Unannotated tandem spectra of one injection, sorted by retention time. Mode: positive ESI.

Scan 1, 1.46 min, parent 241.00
213.9931;999
232.0038;615
223.9776;528
200.0688;170
209.0607;73

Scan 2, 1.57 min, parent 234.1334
84.0453;999
234.1341;841
128.0711;713
217.1313;487
89.0605;268
87.0449;129
217.1081;116
133.0864;113
216.1236;95
100.0765;75
148.0972;61
73.0293;56
163.0970;55
54.0349;52
188.1286;50
59.0503;43
86.0610;43
99.0449;37
206.1387;33
173.0818;33
218.1348;32
72.0454;30
112.0761;30
129.0744;28
103.0759;28
77.0606;26
85.0487;26
56.0505;25

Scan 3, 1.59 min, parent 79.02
79.0221;999
63.9988;634
61.0117;203
62.0195;53
62.9910;22

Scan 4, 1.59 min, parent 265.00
241.9881;999
223.9774;465
256.0037;318
237.9933;17
196.9668;13

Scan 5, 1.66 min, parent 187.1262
187.1269;999
88.0224;753
104.9930;436
83.0862;100
142.0690;52
105.0486;29
55.0553;15
153.0909;10
60.0453;9
130.9391;9
72.9984;9
59.9912;8
115.0371;8
109.1019;8
125.0963;8

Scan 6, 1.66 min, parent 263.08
263.0821;999
220.1547;29
104.9931;17
116.0539;13
219.0920;7

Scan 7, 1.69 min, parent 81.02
81.0179;999
65.9946;604
63.0075;195
63.9988;72
65.0021;57
64.9981;54
64.0153;47
62.0150;35
64.9868;19
62.0110;14
61.0117;7

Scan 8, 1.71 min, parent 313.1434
91.0550;999
149.0238;527
272.9702;308
92.0585;56
205.0863;37
150.0270;29
272.9402;10

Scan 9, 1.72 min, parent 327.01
98.9849;999
174.9927;560
251.0009;220
327.0084;30
116.9955;12

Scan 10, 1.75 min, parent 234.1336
234.1340;999
84.0452;931
217.1312;412
128.0710;379
217.1076;340
89.0605;258
87.0448;114
133.0865;83
216.1236;82
54.0348;82
100.0762;81
73.0292;66
148.0971;63
173.0813;62
144.9934;57
163.0971;54
88.0224;51
99.0447;47
101.0603;45
155.0704;29
188.1281;25
110.0606;22
112.0756;22
218.1346;21
86.0607;21
179.1070;21
72.0451;20
56.0505;19

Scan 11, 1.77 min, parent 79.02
79.0221;999
63.9987;657
61.0117;211
62.0195;51
62.9910;26

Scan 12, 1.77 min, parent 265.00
241.9881;999
223.9775;456
256.0039;324
196.9666;18
214.9775;17
237.9935;16
251.9838;14
242.9909;12

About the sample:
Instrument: Q Exactive
Preparation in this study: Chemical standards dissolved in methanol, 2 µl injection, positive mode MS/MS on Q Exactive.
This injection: material: chemical standards of root exudate compounds; method: positive mode MS/MS, Q Exactive, 2 µl injection; extract: methanol; run type: standard
Data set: Library of exudate compounds
Tags: Exudates, compounds, LCMS
